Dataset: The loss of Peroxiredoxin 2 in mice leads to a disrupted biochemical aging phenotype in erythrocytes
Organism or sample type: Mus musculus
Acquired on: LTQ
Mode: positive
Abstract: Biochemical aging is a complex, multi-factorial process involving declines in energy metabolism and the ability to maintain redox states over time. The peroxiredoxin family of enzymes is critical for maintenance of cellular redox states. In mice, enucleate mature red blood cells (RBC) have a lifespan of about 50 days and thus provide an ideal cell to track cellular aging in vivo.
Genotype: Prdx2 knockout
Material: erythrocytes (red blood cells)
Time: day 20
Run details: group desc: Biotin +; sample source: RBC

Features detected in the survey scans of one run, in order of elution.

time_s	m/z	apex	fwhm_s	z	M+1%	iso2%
216	329.0	8.4e3	5	-	-	-
216	457.1	7.6e3	2	-	-	-
217	408.5	1.5e4	3	-	-	-
217	344.1	1.4e4	2	-	-	-
217	520.1	1.3e4	3	1	20	-
217	336.3	9.8e3	8	-	-	-
217	342.1	7.6e3	3	-	-	-
217	277.2	7.2e3	3	-	-	-
217	343.2	2.1e4	2	-	-	-
217	810.9	2.0e4	13	-	-	-
217	478.2	7.2e3	3	1	39	-
217	332.0	7.0e3	9	-	-	-
217	388.1	6.5e3	7	-	-	-
217	608.1	6.0e3	3	1	59	-
218	338.2	7.1e3	6	-	-	-
218	345.1	6.5e3	6	-	-	-
218	190.0	5.7e4	3	-	-	-
219	329.9	2.3e4	38	-	-	-
219	100.2	2.2e4	39	-	-	-
219	378.2	1.3e4	2	-	-	-
219	805.0	7.8e3	7	-	-	-
219	379.2	2.7e4	2	1	17	-
219	740.3	9.2e3	2	1	16	-
219	486.3	6.9e3	2	1	30	-
219	389.3	6.3e3	5	-	-	-
219	140.2	1.1e4	8	-	-	-
219	386.3	7.2e3	6	-	-	-
220	170.1	2.7e4	38	-	-	-
220	145.2	1.8e4	21	-	-	-
220	121.2	1.5e4	27	-	-	-
220	370.4	8.5e3	5	-	-	-
220	478.1	1.0e4	3	-	-	-
220	275.1	7.6e3	5	-	-	-
221	273.1	1.7e4	10	-	-	-
221	805.3	5.7e3	4	-	-	-
222	432.2	5.7e3	4	-	-	-
222	319.1	2.2e4	2	1	26	-
222	341.2	9.8e3	2	-	-	-
222	320.0	8.6e3	5	-	-	-
222	427.1	7.1e3	4	-	-	-
222	377.6	6.0e3	6	-	-	-
223	176.1	2.5e4	18	-	-	-
223	408.3	1.4e4	2	-	-	-
223	805.8	8.7e3	3	-	-	-
223	392.8	7.7e3	3	-	-	-
223	343.9	6.8e3	3	-	-	-
223	462.0	6.6e3	4	-	-	-
223	784.4	6.6e3	2	1	25	-
223	404.2	6.4e3	3	-	-	-
223	411.2	5.1e4	16	-	-	-
223	348.4	6.3e3	5	-	-	-
224	340.3	7.3e3	8	-	-	-
224	522.4	7.7e3	3	-	-	-
225	103.2	2.8e4	97	-	-	-
225	422.2	5.8e3	4	-	-	-
225	160.2	2.2e4	15	-	-	-
225	162.1	1.7e4	38	-	-	-
225	144.2	1.1e4	6	-	-	-
226	240.1	4.2e4	2	-	-	-
226	143.2	2.5e4	21	-	-	-
226	414.7	6.3e3	8	-	-	-
226	406.3	5.7e3	3	-	-	-
226	321.2	4.9e4	2	-	-	-
226	315.3	2.8e4	3	-	-	-
226	423.2	2.0e4	2	-	-	-
226	409.2	1.3e4	9	-	-	-
226	414.4	8.7e3	4	-	-	-
226	111.2	5.9e3	20	-	-	-
227	412.6	1.1e4	10	-	-	-
227	430.1	8.3e3	2	-	-	-
227	358.2	6.6e3	4	-	-	-
227	132.2	1.2e4	61	-	-	-
227	125.2	9.0e3	23	-	-	-
228	101.2	5.6e4	2	-	-	-
228	163.1	4.0e4	14	-	-	-
228	462.2	2.2e4	2	1	23	-
228	415.4	6.0e3	4	-	-	-
228	353.2	6.8e3	24	-	-	-
228	461.4	5.7e3	3	-	-	-
228	378.0	3.7e4	2	1	39	10
228	377.0	3.0e4	2	-	-	-
228	118.2	1.5e4	22	-	-	-
228	382.2	1.4e4	2	-	-	-
228	361.2	1.3e4	2	-	-	-
228	341.2	9.0e3	3	-	-	-
228	360.2	8.3e3	3	-	-	-
228	441.3	7.2e3	8	-	-	-
228	456.1	6.2e3	4	-	-	-
229	319.1	2.3e4	2	-	-	-
229	410.4	2.1e4	6	-	-	-
229	254.1	1.5e4	2	-	-	-
229	408.6	1.1e4	3	-	-	-
229	375.3	1.0e4	2	-	-	-
229	359.2	1.0e4	3	-	-	-
229	376.2	8.9e3	3	-	-	-
229	445.2	1.9e4	3	-	-	-
229	446.0	1.2e4	2	1	30	-
229	448.0	6.2e3	2	-	-	-
229	302.9	6.0e3	4	-	-	-
230	104.2	1.6e4	106	-	-	-
230	434.1	1.0e4	3	-	-	-
230	425.2	8.5e3	7	-	-	-
230	433.1	6.6e3	3	-	-	-
230	478.0	6.4e3	3	-	-	-
230	452.4	6.4e3	3	-	-	-
230	432.0	1.3e4	2	-	-	-
230	810.4	8.9e3	7	-	-	-
230	393.3	7.8e3	10	-	-	-
230	390.4	6.3e3	5	-	-	-
230	155.1	3.0e4	28	-	-	-
230	406.1	8.0e3	3	-	-	-
230	347.3	6.2e3	3	-	-	-
231	458.2	9.6e3	4	-	-	-
231	124.1	5.7e4	75	-	-	-
231	164.1	4.3e4	76	-	-	-
231	243.1	1.9e4	3	-	-	-
232	127.2	1.7e4	39	-	-	-
232	277.1	9.3e3	12	-	-	-
232	120.2	6.2e3	15	-	-	-
232	467.3	2.2e4	2	1	26	14
232	470.0	6.2e3	4	-	-	-
233	458.8	7.6e3	3	-	-	-
233	339.2	7.2e3	2	-	-	-
233	805.0	7.2e3	4	-	-	-
233	433.2	6.1e3	4	-	-	-
234	319.0	1.5e4	2	-	-	-
234	376.2	1.1e4	2	-	-	-
234	345.2	7.6e3	2	-	-	-
234	156.2	8.4e3	14	-	-	-
234	436.2	1.6e4	2	1	30	-
235	242.1	2.3e4	3	-	-	-
235	812.0	1.1e4	4	-	-	-
235	296.3	1.0e4	11	-	-	-
235	189.1	3.2e4	2	-	-	-
235	413.1	1.2e4	5	1	37	-
235	305.2	9.8e3	9	-	-	-
236	489.4	2.1e4	1	-	-	-
236	480.4	7.9e3	2	-	-	-
236	244.1	2.3e4	3	-	-	-
236	304.1	1.6e4	10	-	-	-
236	346.1	1.3e4	4	-	-	-
236	368.3	9.0e3	3	-	-	-
236	321.1	2.0e4	2	-	-	-
236	410.0	1.7e4	4	-	-	-
236	326.2	1.5e4	3	-	-	-
236	344.1	9.3e3	8	-	-	-
236	520.5	7.0e3	3	1	45	-
237	318.9	3.9e4	2	-	-	-
237	320.0	2.9e4	2	-	-	-
237	301.1	2.4e4	2	-	-	-
237	302.1	2.4e4	2	-	-	-
237	303.1	2.1e4	2	-	-	-
237	408.4	1.2e4	16	-	-	-
237	453.3	7.8e3	6	-	-	-
237	388.2	7.7e3	13	-	-	-
237	386.3	6.7e3	3	-	-	-
237	318.0	1.3e4	3	-	-	-
237	372.2	7.5e3	6	-	-	-
237	390.4	7.3e3	3	-	-	-
238	511.2	1.5e4	3	-	-	-
238	416.2	8.9e3	11	-	-	-
238	342.2	6.2e3	3	-	-	-
238	190.1	4.2e4	4	-	-	-
238	194.3	3.9e4	4	-	-	-
238	227.1	3.3e4	5	-	-	-
238	222.0	2.4e4	4	-	-	-
238	191.1	2.1e4	74	-	-	-
238	503.1	7.3e3	3	1	51	-
238	518.2	6.1e3	4	-	-	-
238	336.1	5.8e3	3	-	-	-
239	172.3	4.7e4	44	-	-	-
239	471.1	4.6e4	3	1	30	12
239	408.8	1.5e4	10	-	-	-
239	366.3	7.6e3	5	-	-	-
239	377.2	6.9e3	5	-	-	-
240	333.0	1.2e4	2	-	-	-
240	332.1	1.2e4	2	-	-	-
240	456.2	6.5e3	4	-	-	-
240	533.4	2.3e4	2	-	-	-
240	230.1	1.9e4	14	-	-	-
240	423.2	8.1e3	6	-	-	-
240	536.0	7.1e3	4	-	-	-
240	334.2	6.4e3	4	-	-	-
241	540.5	6.2e3	2	-	-	-
241	248.1	1.2e4	14	-	-	-
241	436.2	1.0e4	3	-	-	-
241	400.3	5.9e3	9	-	-	-
242	812.1	1.2e4	3	-	-	-
242	368.6	8.4e3	3	-	-	-
242	428.1	6.7e3	8	-	-	-
243	359.2	3.6e4	2	1	27	-
243	555.3	1.7e4	3	-	-	-
243	361.2	1.5e4	2	-	-	-
243	810.2	1.2e4	7	-	-	-
243	122.3	9.4e3	21	-	-	-
243	381.1	6.3e3	2	-	-	-
243	347.2	5.8e3	14	-	-	-
244	329.3	2.2e4	13	-	-	-
244	650.3	1.1e4	2	1	37	-
244	562.1	5.8e3	6	-	-	-
